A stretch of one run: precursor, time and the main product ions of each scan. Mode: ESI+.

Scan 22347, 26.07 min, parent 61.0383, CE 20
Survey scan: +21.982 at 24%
top, >60%: 43.220,44.723,46.249,51.746,52.474

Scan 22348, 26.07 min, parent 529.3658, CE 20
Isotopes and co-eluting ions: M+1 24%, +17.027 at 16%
mid, 5-25%: 62.094,63.051,105.917,143.919,182.056,209.146,235.919,485.440
high, 25-60%: 247.864,408.866,409.822,498.098
top, >60%: 45.048,315.177

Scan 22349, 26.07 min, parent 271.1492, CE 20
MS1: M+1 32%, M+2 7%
mid, 5-25%: 44.915,73.073,157.081,197.169,250.074,258.909,262.808
top, >60%: 45.032,150.934,166.929,194.990,213.160

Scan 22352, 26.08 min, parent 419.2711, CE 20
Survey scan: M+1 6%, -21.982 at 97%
mid, 5-25%: 102.959,159.907,160.898,160.994,161.809,262.324,267.263,295.942,297.339,306.141
high, 25-60%: 116.973,339.982,359.216
top, >60%: 419.274

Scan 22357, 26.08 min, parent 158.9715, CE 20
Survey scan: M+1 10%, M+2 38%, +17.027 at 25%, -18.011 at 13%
mid, 5-25%: 56.973,64.886,115.926,141.875
high, 25-60%: 55.016
top, >60%: 55.932,56.941

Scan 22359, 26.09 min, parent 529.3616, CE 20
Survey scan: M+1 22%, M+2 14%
mid, 5-25%: 110.948,148.848,149.068,167.110,184.166,217.216,261.322,280.744,293.872,300.954
top, >60%: 131.084,331.223,442.886,450.934

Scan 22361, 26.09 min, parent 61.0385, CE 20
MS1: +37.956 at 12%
top, >60%: 41.810,42.005,42.011,44.124,46.091,46.660

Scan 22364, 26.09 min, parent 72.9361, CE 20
top, >60%: 43.394,44.494,51.384,58.333

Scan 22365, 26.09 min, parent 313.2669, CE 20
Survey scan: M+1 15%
mid, 5-25%: 46.968,61.031,158.104,200.059,227.111,241.802,250.755,294.014
high, 25-60%: 57.069,131.959,150.911,163.101,176.927
top, >60%: 55.052

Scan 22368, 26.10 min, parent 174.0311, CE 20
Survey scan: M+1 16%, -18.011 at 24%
mid, 5-25%: 53.058,59.972,75.107,92.078,102.122,114.010,125.884,127.091,155.931,164.120
top, >60%: 88.979

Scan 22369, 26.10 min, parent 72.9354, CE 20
mid, 5-25%: 41.012,49.211,49.666,51.445,53.828
top, >60%: 55.933

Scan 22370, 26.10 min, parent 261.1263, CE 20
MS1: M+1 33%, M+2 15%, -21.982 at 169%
mid, 5-25%: 59.989,108.941,171.916,248.951
high, 25-60%: 56.941,201.868
top, >60%: 261.130

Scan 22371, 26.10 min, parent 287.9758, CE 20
mid, 5-25%: 41.726,41.842,47.810,47.982,48.296,49.306,74.640,76.377,88.476,102.653,105.979,109.033
top, >60%: 140.961,259.165

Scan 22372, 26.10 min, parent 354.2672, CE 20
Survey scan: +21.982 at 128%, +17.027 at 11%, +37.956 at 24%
mid, 5-25%: 124.027,124.918,125.090,127.861,142.094,183.783,208.937,213.836
high, 25-60%: 251.904
top, >60%: 43.056,45.037,209.938,213.932,249.981

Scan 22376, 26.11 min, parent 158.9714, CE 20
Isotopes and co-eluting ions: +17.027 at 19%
mid, 5-25%: 50.059,58.964
high, 25-60%: 70.956
top, >60%: 55.933,56.941

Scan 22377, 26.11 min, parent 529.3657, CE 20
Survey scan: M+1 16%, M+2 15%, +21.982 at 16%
mid, 5-25%: 45.032,94.102,193.949,213.269,249.959,268.794
high, 25-60%: 165.084,451.812,468.930
top, >60%: 71.087,161.094,235.127,247.201,331.217

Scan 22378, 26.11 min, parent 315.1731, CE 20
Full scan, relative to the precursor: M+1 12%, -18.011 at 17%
mid, 5-25%: 103.998,183.214,302.808
high, 25-60%: 61.039,160.908,273.081
top, >60%: 43.055,132.902,150.020,209.933,227.946

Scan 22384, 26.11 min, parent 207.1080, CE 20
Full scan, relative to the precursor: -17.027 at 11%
top, >60%: 40.322,54.449,62.650,63.449,67.725,72.869,75.763,79.504,89.141,106.259,107.982,114.814,135.420,163.537

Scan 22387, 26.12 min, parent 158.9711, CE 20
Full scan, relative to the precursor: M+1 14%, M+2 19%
mid, 5-25%: 47.982,61.903,97.094
top, >60%: 55.934,56.941,70.957,72.936

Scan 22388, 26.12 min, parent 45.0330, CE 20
top, >60%: 42.046,43.394

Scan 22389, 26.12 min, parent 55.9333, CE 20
mid, 5-25%: 42.209
top, >60%: 55.935

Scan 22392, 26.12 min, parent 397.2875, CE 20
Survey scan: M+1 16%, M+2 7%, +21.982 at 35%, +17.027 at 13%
mid, 5-25%: 73.989,182.156,187.046,199.025,212.212,234.164,278.780,333.246
high, 25-60%: 249.127,262.001,283.836
top, >60%: 45.032,53.037,147.078

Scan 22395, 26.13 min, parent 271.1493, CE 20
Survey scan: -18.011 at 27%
mid, 5-25%: 44.966,156.806,177.859,200.876,210.799
high, 25-60%: 82.978,134.999
top, >60%: 45.032,53.002,57.072,132.901,168.947,185.926

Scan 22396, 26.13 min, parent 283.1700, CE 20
low, <5%: 58.484
mid, 5-25%: 41.038,44.056,57.069,57.972,59.048,120.973,133.086,135.117,165.652
high, 25-60%: 57.032,105.002
top, >60%: 45.033

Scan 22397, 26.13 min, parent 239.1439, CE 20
mid, 5-25%: 44.931,56.963,68.944,111.104,198.994,216.145
high, 25-60%: 40.969,55.942,210.179
top, >60%: 45.032,61.037,161.060

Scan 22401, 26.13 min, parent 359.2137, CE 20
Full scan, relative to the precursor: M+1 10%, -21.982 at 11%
mid, 5-25%: 57.916,68.064,99.957,118.907,125.865,195.234,207.232,235.875
high, 25-60%: 315.952
top, >60%: 109.100,171.083,207.010,297.235,359.214

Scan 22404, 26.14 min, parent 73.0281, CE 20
top, >60%: 41.041,70.569

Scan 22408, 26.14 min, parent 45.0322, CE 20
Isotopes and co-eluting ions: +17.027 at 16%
top, >60%: 43.983

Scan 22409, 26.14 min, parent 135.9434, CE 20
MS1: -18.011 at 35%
mid, 5-25%: 41.679,45.235,59.592,63.236,75.259,86.159,90.267,96.462,100.757,111.728
top, >60%: 46.976,60.987

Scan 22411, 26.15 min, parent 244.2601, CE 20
mid, 5-25%: 123.992,160.874,184.226,195.985,198.923,228.749
high, 25-60%: 244.259
top, >60%: 71.086,145.028

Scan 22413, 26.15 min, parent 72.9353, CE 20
top, >60%: 62.817,63.491,64.778,69.174

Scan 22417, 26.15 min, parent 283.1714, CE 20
mid, 5-25%: 45.001,45.589,45.694,46.673,48.017,53.151,55.014,59.583,64.414
high, 25-60%: 61.038,71.083,83.083,89.058
top, >60%: 45.033

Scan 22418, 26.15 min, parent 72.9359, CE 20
top, >60%: 50.871,55.455,56.056,56.935,65.679

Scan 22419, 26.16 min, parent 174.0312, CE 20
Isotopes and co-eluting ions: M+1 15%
mid, 5-25%: 109.927,132.166,136.979,151.065,161.997
high, 25-60%: 59.931
top, >60%: 57.070

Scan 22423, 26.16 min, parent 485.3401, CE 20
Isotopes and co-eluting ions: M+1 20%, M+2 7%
mid, 5-25%: 54.009,89.057,119.083,177.113,291.229,315.174,316.786,347.847,379.733,407.875
high, 25-60%: 83.019,133.082,359.202
top, >60%: 45.033

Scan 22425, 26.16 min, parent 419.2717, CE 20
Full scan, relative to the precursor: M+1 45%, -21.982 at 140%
mid, 5-25%: 63.089,75.031,105.942,107.946,265.178,270.239,274.993,280.899,287.049,296.326,307.953,360.212
high, 25-60%: 228.918
top, >60%: 419.272

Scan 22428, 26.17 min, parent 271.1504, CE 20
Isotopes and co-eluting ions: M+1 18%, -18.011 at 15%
mid, 5-25%: 51.990,248.079
top, >60%: 77.038,168.945

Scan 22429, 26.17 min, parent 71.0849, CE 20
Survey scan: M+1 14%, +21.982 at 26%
mid, 5-25%: 45.385,59.392,61.097,68.254
top, >60%: 55.934,56.933

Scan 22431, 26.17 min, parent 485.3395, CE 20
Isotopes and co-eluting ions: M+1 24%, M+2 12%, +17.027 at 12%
mid, 5-25%: 95.118,142.983,152.056,203.829,222.246,233.914
high, 25-60%: 291.223,441.318
top, >60%: 133.086,165.090,247.201,306.226,346.919,359.202

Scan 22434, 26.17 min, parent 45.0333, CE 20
top, >60%: 41.269,41.666

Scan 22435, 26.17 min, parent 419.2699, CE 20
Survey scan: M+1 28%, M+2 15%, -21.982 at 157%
mid, 5-25%: 64.899,83.078,109.144,143.945,145.917,227.019,232.849,306.972,311.160,339.083
high, 25-60%: 112.048,115.967,312.206
top, >60%: 419.272

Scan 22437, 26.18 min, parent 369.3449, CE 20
mid, 5-25%: 110.138,110.879,126.928,226.262,236.900,283.227,314.898,342.958
high, 25-60%: 135.042,163.147
top, >60%: 45.033,55.933,121.098,239.877

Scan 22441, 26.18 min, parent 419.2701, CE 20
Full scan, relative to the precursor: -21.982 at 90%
mid, 5-25%: 112.878,204.759,222.950,244.309,246.789,283.058,284.687,328.274,337.196
high, 25-60%: 225.823
top, >60%: 284.260,344.881,391.079,419.273

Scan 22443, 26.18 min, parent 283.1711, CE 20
mid, 5-25%: 40.489,56.291,67.394,73.398,75.424,76.013
high, 25-60%: 40.961,43.018,45.034,55.056,57.032,135.943,149.128
top, >60%: 57.069

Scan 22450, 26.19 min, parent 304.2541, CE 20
mid, 5-25%: 77.945,100.136,107.985,132.074,226.243,240.767
top, >60%: 225.846

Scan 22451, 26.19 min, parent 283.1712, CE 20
low, <5%: 56.471,57.179,172.609
mid, 5-25%: 41.038,55.933,68.980,69.032,69.069,95.082,111.113,263.073
high, 25-60%: 57.073,73.026
top, >60%: 45.033

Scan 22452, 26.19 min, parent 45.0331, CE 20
top, >60%: 40.487

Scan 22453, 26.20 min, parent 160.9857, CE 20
top, >60%: 45.036,65.011,112.030,134.996,151.065

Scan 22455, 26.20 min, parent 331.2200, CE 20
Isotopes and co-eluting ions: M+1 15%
high, 25-60%: 55.937,58.071,61.038,67.053,72.088,130.976,137.134,166.929,183.909,185.943,191.992,226.962,313.274
top, >60%: 331.222

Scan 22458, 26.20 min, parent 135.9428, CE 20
top, >60%: 49.244,57.993,58.954,62.339,69.642,70.685,75.020,83.021,89.880,104.460,109.256,113.460,125.593,128.926

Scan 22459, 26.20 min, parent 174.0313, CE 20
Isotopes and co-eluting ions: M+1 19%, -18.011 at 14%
mid, 5-25%: 40.647,40.808,42.756,50.870,60.918,92.113,113.650,160.787
top, >60%: 116.984

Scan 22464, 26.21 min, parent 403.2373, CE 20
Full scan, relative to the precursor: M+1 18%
mid, 5-25%: 138.992,185.125,209.883,223.149,266.731,311.219,320.073,370.973,388.237
high, 25-60%: 324.867,339.836,384.897
top, >60%: 44.013,261.790

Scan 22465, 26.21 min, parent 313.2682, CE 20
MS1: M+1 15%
mid, 5-25%: 122.850,129.101,163.814,197.153,308.720
high, 25-60%: 239.000
top, >60%: 43.000,191.936

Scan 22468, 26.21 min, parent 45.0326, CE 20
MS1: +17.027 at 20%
top, >60%: 42.616

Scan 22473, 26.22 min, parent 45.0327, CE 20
mid, 5-25%: 41.485
top, >60%: 43.017

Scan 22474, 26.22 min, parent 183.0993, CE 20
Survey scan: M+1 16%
high, 25-60%: 44.998,83.112,99.998,145.841
top, >60%: 51.021,68.983

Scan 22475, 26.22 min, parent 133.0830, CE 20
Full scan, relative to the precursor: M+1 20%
top, >60%: 43.884,44.494,46.358,47.510,58.347,77.093,80.022,82.335,97.288,103.960,124.195

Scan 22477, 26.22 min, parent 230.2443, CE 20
mid, 5-25%: 112.153,165.832,169.131,184.100,212.780
top, >60%: 44.051,56.964

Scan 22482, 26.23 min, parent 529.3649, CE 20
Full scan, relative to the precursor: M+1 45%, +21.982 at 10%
mid, 5-25%: 121.021,128.089,134.008,155.110,173.194,239.184,241.802,265.880,287.817,321.064,517.178
top, >60%: 57.068,165.088,463.801

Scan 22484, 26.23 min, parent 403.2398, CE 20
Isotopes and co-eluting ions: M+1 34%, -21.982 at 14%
mid, 5-25%: 161.821,185.934,188.852,190.232,200.954,238.975,242.766,376.372
high, 25-60%: 270.912,270.991,403.244
top, >60%: 45.033,123.115,358.356

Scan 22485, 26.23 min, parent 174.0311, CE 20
top, >60%: 51.024,64.929,67.023,83.104,88.989,108.053,163.903

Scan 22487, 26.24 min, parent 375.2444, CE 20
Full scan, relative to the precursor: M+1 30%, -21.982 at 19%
low, <5%: 99.085,132.047,160.884,161.204,196.021,227.758,276.852,283.143,300.848
mid, 5-25%: 144.008,156.078,273.884
top, >60%: 375.245

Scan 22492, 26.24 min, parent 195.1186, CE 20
mid, 5-25%: 40.944,63.978,69.048,122.979,133.863,135.856,144.053,181.057
high, 25-60%: 56.963,74.929
top, >60%: 45.032,53.038

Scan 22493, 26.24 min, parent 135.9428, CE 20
top, >60%: 40.114,40.303,56.963,65.508,72.387,88.519,89.798,118.746,127.070,130.337

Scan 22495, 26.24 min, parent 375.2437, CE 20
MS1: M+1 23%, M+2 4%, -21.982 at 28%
low, <5%: 55.917,97.928,151.050,184.168,189.929,249.104,354.022,354.108,370.277,372.179
mid, 5-25%: 255.963
top, >60%: 375.244

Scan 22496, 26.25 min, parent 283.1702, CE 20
mid, 5-25%: 41.731,41.993,51.076,63.025,72.998,75.993,82.617,89.894,91.495,166.962
high, 25-60%: 41.038,57.032
top, >60%: 45.033,55.053

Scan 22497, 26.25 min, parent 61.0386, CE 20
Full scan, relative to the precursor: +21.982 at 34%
high, 25-60%: 40.649,40.958,48.533,51.746,55.567
top, >60%: 43.983

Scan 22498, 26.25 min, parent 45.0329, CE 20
top, >60%: 44.012

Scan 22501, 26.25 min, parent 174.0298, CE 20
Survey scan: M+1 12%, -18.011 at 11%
mid, 5-25%: 46.119,64.646,89.513,111.994,112.777,113.834,119.638,125.245,130.270,164.971
top, >60%: 77.038

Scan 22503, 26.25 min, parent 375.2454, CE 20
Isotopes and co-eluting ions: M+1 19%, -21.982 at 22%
low, <5%: 66.978,166.980,177.989,192.937,211.000,212.879,214.761,216.811,222.218
mid, 5-25%: 56.963,222.870,305.094,309.867
top, >60%: 375.243

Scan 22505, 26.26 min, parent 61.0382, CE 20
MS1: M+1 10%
top, >60%: 51.739,54.374

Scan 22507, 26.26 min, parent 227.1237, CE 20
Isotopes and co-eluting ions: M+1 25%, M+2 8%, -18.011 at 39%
top, >60%: 45.032,135.850,145.049,172.219

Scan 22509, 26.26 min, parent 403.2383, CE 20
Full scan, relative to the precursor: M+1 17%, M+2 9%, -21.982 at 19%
mid, 5-25%: 104.872,123.845,140.978,149.954,154.172,177.859,229.920,265.240,295.680,325.951,389.297,397.755
top, >60%: 312.295,403.240

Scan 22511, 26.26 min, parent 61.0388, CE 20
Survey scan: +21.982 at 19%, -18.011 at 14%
top, >60%: 55.153

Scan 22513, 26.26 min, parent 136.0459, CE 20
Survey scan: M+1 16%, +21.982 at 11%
mid, 5-25%: 40.231,41.518,42.111,43.261,43.819,45.404,52.519,53.745,57.144,77.923,93.749,109.611,114.917
top, >60%: 55.934

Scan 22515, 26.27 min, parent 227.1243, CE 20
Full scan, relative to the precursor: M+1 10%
mid, 5-25%: 48.016,75.064,103.947,179.822,184.237
top, >60%: 43.054

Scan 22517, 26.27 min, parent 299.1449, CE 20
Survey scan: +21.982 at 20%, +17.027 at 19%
mid, 5-25%: 92.923,102.997,203.188
high, 25-60%: 138.962
top, >60%: 45.034

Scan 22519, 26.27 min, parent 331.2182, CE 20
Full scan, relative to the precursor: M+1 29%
mid, 5-25%: 54.013,97.053
high, 25-60%: 57.069,168.940,178.916,184.950,186.931,209.999,210.932,212.979,304.019
top, >60%: 55.933,165.897,168.922

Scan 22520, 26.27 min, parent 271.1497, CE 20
mid, 5-25%: 55.934,77.954,79.001,127.049,187.931,261.836
high, 25-60%: 115.053,130.974,204.827,255.021
top, >60%: 45.032

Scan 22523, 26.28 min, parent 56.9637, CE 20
top, >60%: 41.414,44.034,46.313,48.471,53.104

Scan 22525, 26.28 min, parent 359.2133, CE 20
mid, 5-25%: 71.959,183.866,202.032,203.018,255.280,340.761
high, 25-60%: 185.907,208.900,318.943
top, >60%: 44.048,209.934

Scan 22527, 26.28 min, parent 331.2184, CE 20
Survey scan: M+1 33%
low, <5%: 78.903,136.065,243.772
mid, 5-25%: 55.933,67.052,114.959,130.978,192.934,201.966,201.993,228.977,246.958,288.029
top, >60%: 331.221

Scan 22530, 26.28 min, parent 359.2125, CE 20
mid, 5-25%: 50.023,78.869,87.935,119.844,191.027,280.799,304.913,340.390
high, 25-60%: 129.087
top, >60%: 57.068,193.946,245.945,282.879,359.213

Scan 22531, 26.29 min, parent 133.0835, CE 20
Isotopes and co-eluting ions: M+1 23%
mid, 5-25%: 46.392,55.352,62.044,71.576,95.167,98.967,101.196,106.163,123.343,129.688
top, >60%: 78.995

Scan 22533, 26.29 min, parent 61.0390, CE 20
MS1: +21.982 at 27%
top, >60%: 44.594,46.480,57.696

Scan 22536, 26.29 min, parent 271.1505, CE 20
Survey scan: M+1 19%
mid, 5-25%: 60.977,73.086,76.905,228.138
high, 25-60%: 41.038,53.037,133.907,150.932,166.953,219.034
top, >60%: 121.066,245.954,254.241

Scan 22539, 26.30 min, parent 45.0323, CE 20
top, >60%: 42.723

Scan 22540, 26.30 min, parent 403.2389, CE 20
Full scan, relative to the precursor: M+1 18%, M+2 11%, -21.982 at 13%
mid, 5-25%: 97.118,155.032,180.079,198.998,226.929,235.005,247.777,258.116,265.982,354.161,373.897,385.214
top, >60%: 403.237

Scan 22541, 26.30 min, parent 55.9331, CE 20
mid, 5-25%: 44.864
top, >60%: 55.935

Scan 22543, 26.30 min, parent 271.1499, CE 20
mid, 5-25%: 46.899,124.121,130.057,131.041,200.825
high, 25-60%: 254.248
top, >60%: 55.933,56.935,168.923

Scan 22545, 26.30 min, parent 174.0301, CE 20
top, >60%: 72.455,76.913,79.305,90.655,94.298,151.403,159.780,163.537,171.692

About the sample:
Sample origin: Homo sapiens
Instrument: Bruker TIMS tof MS
Material: urine
Extract: untreated raw urine
Sample: factor: Metabolite peak Area; sample source: Urine; chromatography: Reversed phase; Bruker Intensity Solo 1.8 C18-2 (2.1 × 100 mm 1.8 μm 90 Å)
Study: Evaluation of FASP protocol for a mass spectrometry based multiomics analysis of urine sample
